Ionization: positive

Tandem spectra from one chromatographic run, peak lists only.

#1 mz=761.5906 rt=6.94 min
dominant [over 50%]:
403.282
major [15 to 50%]:
336.123 404.286 485.360 759.437
minor [4 to 15%]:
337.126 381.297 401.301 402.304 405.292 441.333 486.365
trace [up to 4%]:
125.021 176.070 301.211 379.315 382.302 401.153 402.146 407.312 484.354

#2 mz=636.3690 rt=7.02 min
dominant [over 50%]:
336.124
major [15 to 50%]:
330.277 337.127 636.368
minor [4 to 15%]:
328.262
trace [up to 4%]:
321.102 331.281 338.130 634.375

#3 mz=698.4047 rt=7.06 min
dominant [over 50%]:
336.123 698.404
major [15 to 50%]:
337.127
minor [4 to 15%]:
321.100 696.389
trace [up to 4%]:
338.132

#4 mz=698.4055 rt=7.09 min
dominant [over 50%]:
336.123 698.404
major [15 to 50%]:
337.127
minor [4 to 15%]:
321.100
trace [up to 4%]:
338.130 696.388

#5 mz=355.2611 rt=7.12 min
dominant [over 50%]:
81.070 95.086 121.103 214.253
major [15 to 50%]:
107.084 149.134 186.220 189.116 230.142 267.127

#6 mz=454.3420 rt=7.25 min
dominant [over 50%]:
454.341
major [15 to 50%]:
172.050 305.281
minor [4 to 15%]:
155.011
trace [up to 4%]:
98.985 123.041 123.118 125.092 128.108 151.077 173.055 190.061 205.120 213.090 214.094 306.286 439.317 451.363 452.320

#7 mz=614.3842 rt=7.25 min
dominant [over 50%]:
336.124
major [15 to 50%]:
337.126 614.384
minor [4 to 15%]:
321.100 335.219 338.130 344.295
trace [up to 4%]:
611.420 612.432

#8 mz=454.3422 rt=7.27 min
dominant [over 50%]:
454.341
major [15 to 50%]:
155.010 172.050
minor [4 to 15%]:
98.985 305.284 452.313
trace [up to 4%]:
83.087 95.086 123.042 133.098 140.068 153.057 165.093 173.053 175.115 181.051 211.091 229.045 440.378 451.344

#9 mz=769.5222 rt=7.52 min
dominant [over 50%]:
769.523
minor [4 to 15%]:
194.995 311.296 336.119 347.181 488.279 667.487 709.498 710.503 766.498 767.497
trace [up to 4%]:
140.070 179.003 180.003 184.071 210.995 213.005 214.984 292.139 357.276 379.260 417.264 421.236 435.276 456.316 464.282 489.290 766.583

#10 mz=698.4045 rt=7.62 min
dominant [over 50%]:
336.123 698.405
major [15 to 50%]:
337.127
trace [up to 4%]:
321.099 338.129

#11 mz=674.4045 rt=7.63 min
dominant [over 50%]:
336.124
major [15 to 50%]:
337.127 674.406
minor [4 to 15%]:
321.101 671.490 672.390
trace [up to 4%]:
338.131 357.278 671.437 672.480

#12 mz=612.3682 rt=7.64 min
dominant [over 50%]:
335.219 336.124
major [15 to 50%]:
337.126 612.370
minor [4 to 15%]:
317.210 321.101 329.244 333.204 336.227
trace [up to 4%]:
338.125 355.074 597.451 609.302 609.411 610.406

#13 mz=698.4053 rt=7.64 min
dominant [over 50%]:
336.124 698.405
major [15 to 50%]:
337.127
minor [4 to 15%]:
321.101
trace [up to 4%]:
338.130

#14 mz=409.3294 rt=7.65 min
dominant [over 50%]:
409.328
trace [up to 4%]:
95.087 97.101 109.099 119.084 142.082 149.094 151.074 159.117 160.098 161.104 189.092 211.096 217.119 341.233 407.164 407.307 407.348

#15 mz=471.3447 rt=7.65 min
dominant [over 50%]:
469.364 471.345
major [15 to 50%]:
468.357
minor [4 to 15%]:
186.065 187.037 305.281
trace [up to 4%]:
160.076 187.069 306.284 307.109

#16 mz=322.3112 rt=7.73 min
dominant [over 50%]:
322.311
major [15 to 50%]:
307.084
minor [4 to 15%]:
86.097 308.087
trace [up to 4%]:
93.069 95.085 112.077 140.104 294.319 309.096

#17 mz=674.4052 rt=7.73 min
dominant [over 50%]:
336.124
major [15 to 50%]:
337.127 672.390 674.404
minor [4 to 15%]:
321.100
trace [up to 4%]:
336.323 338.128

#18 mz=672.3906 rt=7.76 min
dominant [over 50%]:
336.123
major [15 to 50%]:
337.127 672.388
trace [up to 4%]:
321.099 338.130 669.417

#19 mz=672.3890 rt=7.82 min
dominant [over 50%]:
336.123 672.389
major [15 to 50%]:
337.127
minor [4 to 15%]:
321.099 612.372
trace [up to 4%]:
215.106 256.099 338.130 355.262 613.374

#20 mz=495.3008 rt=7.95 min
dominant [over 50%]:
495.299
minor [4 to 15%]:
95.085 109.103 147.117 155.008 181.085 216.032 219.183 223.095 339.295

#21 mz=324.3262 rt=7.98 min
dominant [over 50%]:
324.326
major [15 to 50%]:
307.084 308.090
minor [4 to 15%]:
116.972 215.894 220.870 230.870 279.090 322.105

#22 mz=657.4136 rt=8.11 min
dominant [over 50%]:
657.416
minor [4 to 15%]:
336.120 347.177 357.281 460.314 461.323 599.257 619.482 654.420 655.432 655.482
trace [up to 4%]:
227.122 284.814 356.290 358.285 372.216 436.321 654.380 654.488

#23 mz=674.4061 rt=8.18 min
dominant [over 50%]:
336.123 674.405
major [15 to 50%]:
337.125
minor [4 to 15%]:
357.278 538.517
trace [up to 4%]:
321.098 338.128 672.388

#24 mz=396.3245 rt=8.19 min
dominant [over 50%]:
396.322
minor [4 to 15%]:
81.070 105.071 133.100 147.115 159.125 173.134 175.148 199.125 215.181 379.307

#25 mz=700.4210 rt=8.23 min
dominant [over 50%]:
336.123 700.421
major [15 to 50%]:
337.126
minor [4 to 15%]:
223.063 355.070
trace [up to 4%]:
267.000 281.051 299.064 321.100 338.127 341.019 356.071 359.029 429.087 698.404

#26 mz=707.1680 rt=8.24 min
dominant [over 50%]:
707.168
minor [4 to 15%]:
355.070 356.072 357.069
trace [up to 4%]:
73.047 223.065 224.066 225.053 281.052 283.047 286.010 299.064 301.060 336.128 339.273 342.017 343.016 357.279 358.069 359.030 361.025 371.100 373.098 427.311 430.091 431.087 534.520 705.513

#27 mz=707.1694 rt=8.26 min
dominant [over 50%]:
707.168
minor [4 to 15%]:
355.073 357.067 357.279
trace [up to 4%]:
161.133 223.064 225.061 267.000 268.002 281.052 282.053 283.050 285.011 301.061 331.266 336.124 337.122 342.022 343.019 356.070 358.066 360.028 361.028 371.097 373.099 427.315 431.088 705.473

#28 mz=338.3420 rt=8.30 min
dominant [over 50%]:
338.342
major [15 to 50%]:
292.096 306.076 320.092 321.100 336.122
minor [4 to 15%]:
72.081 187.123 278.083 293.102 304.095 307.078 322.103 336.324
trace [up to 4%]:
93.069 95.089 97.101 109.102 119.086 156.136 218.868 276.103 305.101 318.074 320.046

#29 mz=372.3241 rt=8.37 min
dominant [over 50%]:
372.323
minor [4 to 15%]:
112.076
trace [up to 4%]:
131.048 309.261

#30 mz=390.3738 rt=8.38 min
dominant [over 50%]:
390.371
minor [4 to 15%]:
91.055 98.060 145.102 149.025 171.118 184.886 278.285 304.299 346.346 388.276

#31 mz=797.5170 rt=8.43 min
dominant [over 50%]:
797.522
major [15 to 50%]:
519.290 795.562
minor [4 to 15%]:
123.046 165.090 303.166 321.239 365.198 376.345 411.319 422.246 433.237 439.321 457.323 520.298 538.523 685.443 776.584 794.473 794.596 795.443

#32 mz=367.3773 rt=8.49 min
dominant [over 50%]:
310.311 367.376
major [15 to 50%]:
311.314
minor [4 to 15%]:
72.046
trace [up to 4%]:
128.108 312.316

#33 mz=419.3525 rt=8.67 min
dominant [over 50%]:
153.054
minor [4 to 15%]:
125.058 151.075 152.081 154.058 165.092 419.353
trace [up to 4%]:
131.087 141.056 146.982 153.083 177.089 221.057 321.149

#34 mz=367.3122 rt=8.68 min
dominant [over 50%]:
187.123 312.326
major [15 to 50%]:
367.310
minor [4 to 15%]:
173.107 185.106 186.117 188.126 313.331 365.360
trace [up to 4%]:
95.085 102.091 109.100 114.094 133.101 135.116 144.138 149.132 158.153 159.113 161.133 172.100 174.114 199.122 364.364

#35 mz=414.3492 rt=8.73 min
dominant [over 50%]:
151.076
major [15 to 50%]:
153.054 177.093 191.107
minor [4 to 15%]:
135.080 149.098 150.067 152.081 165.090 414.347
trace [up to 4%]:
133.065 137.055 151.037 155.065 161.095 163.076 164.084 173.099 178.094 179.072 185.887 189.093

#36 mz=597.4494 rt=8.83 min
dominant [over 50%]:
317.209 597.451
major [15 to 50%]:
318.212
minor [4 to 15%]:
95.085 147.117 299.196 319.225 427.314 497.356
trace [up to 4%]:
121.104 123.042 163.110 165.089 188.155 195.100 201.163 303.231 424.336 429.330 498.365 557.286 594.501 595.400 595.502

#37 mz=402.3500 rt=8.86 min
dominant [over 50%]:
137.060 177.091 402.349
major [15 to 50%]:
136.052 138.066 150.068 163.076
minor [4 to 15%]:
108.058 109.065 121.066 123.044 139.071 178.095 191.105
trace [up to 4%]:
97.102 149.061 149.098 151.074

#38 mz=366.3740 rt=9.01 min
dominant [over 50%]:
187.123 366.375
major [15 to 50%]:
354.304
minor [4 to 15%]:
174.113 186.116 188.126 199.123 200.131 213.138 355.305 364.355

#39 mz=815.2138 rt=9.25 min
dominant [over 50%]:
299.062 355.070
major [15 to 50%]:
147.067 149.045 165.091 167.057 221.083 225.045 239.094 267.000 281.052 282.052 285.008 356.072 359.029 415.034 425.342
minor [4 to 15%]:
73.048 166.097 300.061 301.063 341.019 342.018 344.975 357.061 360.021 426.346 429.090

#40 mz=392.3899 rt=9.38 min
dominant [over 50%]:
392.390
minor [4 to 15%]:
149.022
trace [up to 4%]:
163.151 223.064

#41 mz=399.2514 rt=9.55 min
dominant [over 50%]:
396.421
major [15 to 50%]:
130.159 340.357 397.422
minor [4 to 15%]:
107.085 135.115 145.104 147.116 157.099 159.116 161.131 166.999 175.111 199.071 209.082 341.365
trace [up to 4%]:
95.084 98.984 109.101 131.089 133.103 137.061 172.168 203.181 207.105 379.344

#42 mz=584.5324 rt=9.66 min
dominant [over 50%]:
298.311 306.279 566.550
major [15 to 50%]:
268.264 280.299 299.314 307.282 324.289 548.539 558.017 567.556
minor [4 to 15%]:
95.085 130.159 137.134 252.271 268.299 270.281 280.262 281.305 308.297 316.322 325.293 340.321 475.993 524.507 549.542 559.019 568.558

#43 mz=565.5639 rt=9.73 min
dominant [over 50%]:
264.269 282.280 310.311
major [15 to 50%]:
265.272 283.283 299.305 309.328 311.313 327.338
minor [4 to 15%]:
252.268 262.253 281.296 328.340 565.565
trace [up to 4%]:
135.118 253.273 266.276 300.306 312.319 546.525 547.544 550.517

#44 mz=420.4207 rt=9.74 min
dominant [over 50%]:
420.422
major [15 to 50%]:
191.177
minor [4 to 15%]:
85.101 109.102 119.086 123.114 135.119 147.116 151.075 152.079 153.054 165.088 167.072 177.162 197.133 203.044 251.047 321.146

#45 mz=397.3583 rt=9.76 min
dominant [over 50%]:
397.358
major [15 to 50%]:
187.122
minor [4 to 15%]:
173.108 188.127 382.333 394.406 395.345
trace [up to 4%]:
172.099 174.115 186.114 199.073 199.122 200.130 299.162 395.410

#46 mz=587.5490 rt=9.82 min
dominant [over 50%]:
587.549
major [15 to 50%]:
558.018
minor [4 to 15%]:
264.270 393.969 586.047
trace [up to 4%]:
81.071 83.085 110.105 123.081 123.117 149.097 252.269 270.319 280.300 282.277 292.300 298.314 304.268 411.981 433.981 455.986 475.989 559.027 566.548 571.499 584.596 585.453 585.504

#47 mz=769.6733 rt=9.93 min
dominant [over 50%]:
179.002 769.675
major [15 to 50%]:
165.090 194.997 213.007 766.607
minor [4 to 15%]:
164.986 167.070 180.003 180.980 182.998 195.996 196.975 197.011 198.990 210.993 214.988 229.001 249.080 267.089 281.104 435.278 483.341 484.353 765.601 767.608
trace [up to 4%]:
214.002 417.273

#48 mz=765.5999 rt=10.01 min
dominant [over 50%]:
765.600
minor [4 to 15%]:
197.011 464.284 483.345 763.586
trace [up to 4%]:
145.102 159.120 164.988 165.090 179.003 180.981 194.999 213.007 226.951 267.100 465.285 484.352 488.277 597.485 623.511 701.513 702.514 762.508 762.585
